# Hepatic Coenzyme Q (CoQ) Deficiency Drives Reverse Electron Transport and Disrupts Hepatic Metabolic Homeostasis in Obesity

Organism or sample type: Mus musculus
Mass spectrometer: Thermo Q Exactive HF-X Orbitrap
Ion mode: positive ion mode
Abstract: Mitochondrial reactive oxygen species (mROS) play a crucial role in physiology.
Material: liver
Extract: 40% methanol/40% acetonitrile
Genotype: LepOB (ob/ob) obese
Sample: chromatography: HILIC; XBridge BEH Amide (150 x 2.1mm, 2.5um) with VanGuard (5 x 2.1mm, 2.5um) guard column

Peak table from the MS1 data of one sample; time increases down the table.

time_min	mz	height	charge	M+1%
5.42	203.105	7.3e4	-	-
5.42	430.162	5.8e4	-	-
5.42	258.584	5.1e4	-	-
5.42	377.007	5.0e4	-	-
5.42	257.100	2.8e4	-	-
5.42	263.056	2.7e4	-	-
5.42	242.953	2.3e4	-	-
5.42	196.181	2.1e4	-	-
5.42	334.137	2.0e4	-	-
5.42	145.014	2.0e4	-	-
5.42	95.061	1.8e4	-	-
5.42	278.947	1.8e4	-	-
5.42	285.056	1.5e4	-	-
5.42	254.938	1.5e4	-	-
5.42	247.227	1.4e4	-	-
5.44	131.962	1.2e5	-	-
5.44	361.042	9.2e4	-	-
5.44	244.079	6.5e4	-	-
5.44	126.092	6.5e4	-	-
5.44	189.087	6.4e4	-	-
5.44	143.118	5.8e4	-	-
5.44	130.050	4.7e4	-	-
5.44	202.069	2.6e4	-	-
5.44	206.060	2.5e4	-	-
5.44	260.009	2.4e4	-	-
5.44	398.989	2.4e4	-	-
5.44	457.161	2.0e4	-	-
5.44	159.113	1.7e4	-	-
5.44	163.123	1.6e4	-	-
5.47	198.088	1.0e5	-	-
5.47	157.061	5.6e4	-	-
5.47	240.056	4.9e4	-	-
5.47	172.061	3.4e4	-	-
5.47	233.051	2.4e4	-	-
5.47	221.025	2.3e4	-	-
5.47	287.092	1.9e4	-	-
5.47	134.097	1.5e4	-	-
5.47	303.087	1.5e4	-	-
5.47	210.074	1.4e4	-	-
5.49	122.082	1.7e5	-	-
5.49	225.035	1.3e5	-	-
5.49	256.070	6.0e4	-	-
5.49	148.097	4.6e4	-	-
5.49	120.982	3.4e4	-	-
5.49	242.054	2.5e4	-	-
5.49	165.001	1.9e4	-	-
5.49	285.043	1.7e4	-	-
5.49	265.059	1.5e4	-	-
5.49	113.060	1.4e4	-	-
5.51	177.139	8.9e4	1	14
5.51	386.124	4.5e4	-	-
5.51	165.139	4.4e4	-	-
5.51	289.071	2.8e4	-	-
5.51	243.095	2.2e4	-	-
5.51	187.058	2.2e4	-	-
5.51	144.950	2.1e4	-	-
5.51	399.583	2.1e4	-	-
5.51	315.087	2.0e4	-	-
5.51	154.947	2.0e4	-	-
5.51	519.031	1.4e4	-	-
5.53	241.000	1.6e5	-	-
5.53	178.123	1.4e5	-	-
5.53	198.098	9.7e4	1	21
5.53	176.165	7.0e4	-	-
5.53	263.074	6.2e4	-	-
5.53	180.087	6.2e4	-	-
5.53	211.058	5.4e4	-	-
5.53	437.028	4.6e4	-	-
5.53	380.108	4.6e4	-	-
5.53	249.028	4.4e4	-	-
5.53	191.039	4.0e4	-	-
5.53	443.045	3.6e4	-	-
5.53	413.266	3.3e4	-	-
5.53	188.176	3.2e4	-	-
5.53	369.070	2.9e4	-	-
5.53	221.063	2.5e4	-	-
5.53	435.058	2.4e4	-	-
5.53	579.145	2.1e4	-	-
5.53	139.973	2.1e4	-	-
5.53	320.065	2.0e4	-	-
5.53	259.061	1.9e4	-	-
5.53	125.016	1.9e4	-	-
5.53	499.029	1.8e4	-	-
5.53	220.558	1.7e4	-	-
5.53	112.087	1.5e4	-	-
5.53	163.060	1.5e4	-	-
5.53	100.076	1.4e4	-	-
5.55	102.092	1.4e5	-	-
5.55	254.071	1.3e5	1	15
5.55	309.049	1.3e5	2	22
5.55	421.063	9.3e4	1	19
5.55	152.071	7.1e4	-	-
5.55	263.061	7.1e4	-	-
5.55	497.049	5.8e4	-	-
5.55	119.118	5.5e4	-	-
5.55	133.960	5.3e4	-	-
5.55	301.141	5.0e4	-	-
5.55	145.979	4.8e4	-	-
5.55	152.949	4.3e4	-	-
5.55	138.993	4.0e4	-	-
5.55	481.084	3.8e4	-	-
5.55	283.032	3.1e4	-	-
5.55	617.092	2.9e4	-	-
5.55	284.964	2.8e4	-	-
5.55	147.978	2.7e4	-	-
5.55	292.072	2.6e4	-	-
5.55	143.019	2.5e4	-	-
5.55	197.165	2.1e4	-	-
5.55	157.134	1.9e4	-	-
5.55	115.087	1.7e4	-	-
5.55	344.114	1.6e4	-	-
5.55	167.155	1.4e4	-	-
5.55	501.199	1.4e4	-	-
5.57	164.007	1.5e5	-	-
5.57	113.108	6.2e4	-	-
5.57	132.102	4.7e4	-	-
5.57	165.014	3.3e4	-	-
5.57	135.003	2.9e4	-	-
5.57	143.082	2.9e4	-	-
5.57	147.048	2.8e4	-	-
5.57	330.098	2.2e4	-	-
5.57	215.126	1.8e4	-	-
5.57	202.949	1.8e4	-	-
5.57	483.063	1.6e4	-	-
5.59	202.961	7.0e4	-	-
5.59	250.941	6.4e4	-	-
5.59	252.940	5.5e4	-	-
5.59	383.024	5.1e4	-	-
5.59	156.113	4.0e4	-	-
5.59	220.118	3.9e4	-	-
5.59	115.051	3.7e4	-	-
5.59	133.061	3.7e4	-	-
5.59	231.084	3.2e4	-	-
5.59	180.102	2.2e4	-	-
5.59	140.991	2.2e4	-	-
5.59	261.077	2.0e4	-	-
5.59	158.165	1.7e4	-	-
5.59	206.118	1.5e4	-	-
5.59	247.017	1.4e4	-	-
5.59	90.056	1.4e4	-	-
5.59	203.996	1.3e4	-	-
5.62	138.053	1.5e5	-	-
5.62	70.066	1.3e5	-	-
5.62	106.087	7.3e4	-	-
5.62	138.055	3.8e4	-	-
5.62	259.010	2.7e4	-	-
5.62	174.113	2.6e4	-	-
5.62	218.139	2.6e4	-	-
5.62	189.074	1.6e4	-	-
5.62	356.063	1.4e4	-	-
5.64	214.039	1.3e5	-	-
5.64	236.021	5.7e4	-	-
5.64	318.024	4.6e4	-	-
5.66	154.134	2.6e4	-	-
5.66	162.113	2.2e4	-	-
5.66	177.981	2.1e4	-	-
5.66	392.288	1.6e4	-	-
5.66	254.031	1.6e4	-	-
5.66	330.137	1.5e4	-	-
5.68	521.106	5.8e4	-	-
5.68	127.033	3.9e4	-	-
5.68	292.017	3.7e4	-	-
5.68	296.042	3.2e4	-	-
5.68	140.033	2.6e4	-	-
5.68	175.001	2.4e4	-	-
5.68	157.097	2.1e4	-	-
5.68	251.070	1.7e4	-	-
5.68	196.918	1.6e4	-	-
5.68	222.967	1.5e4	-	-
5.71	218.034	1.8e5	-	-
5.71	129.103	9.5e4	-	-
5.71	274.060	9.0e4	-	-
5.71	288.149	8.7e4	-	-
5.71	426.988	4.4e4	-	-
5.71	222.113	4.0e4	-	-
5.71	253.176	3.9e4	-	-
5.71	350.046	3.7e4	-	-
5.71	164.967	2.4e4	-	-
5.71	182.026	2.2e4	-	-
5.71	308.035	2.2e4	-	-
5.71	380.024	1.8e4	-	-
5.71	374.007	1.5e4	-	-
5.71	196.155	1.4e4	-	-
5.71	294.016	1.4e4	-	-
5.73	138.968	1.7e5	-	-
5.73	296.957	9.0e4	-	-
5.73	176.023	5.9e4	-	-
5.73	380.956	5.5e4	-	-
5.73	162.969	4.8e4	-	-
5.73	214.954	4.5e4	-	-
5.73	162.006	3.7e4	-	-
5.73	146.165	3.3e4	-	-
5.73	127.050	3.3e4	-	-
5.73	170.129	3.3e4	-	-
5.73	172.944	2.7e4	-	-
5.73	134.118	2.5e4	-	-
5.73	123.092	2.0e4	-	-
5.73	196.145	1.9e4	-	-
5.73	119.086	1.6e4	-	-
5.73	257.960	1.6e4	-	-
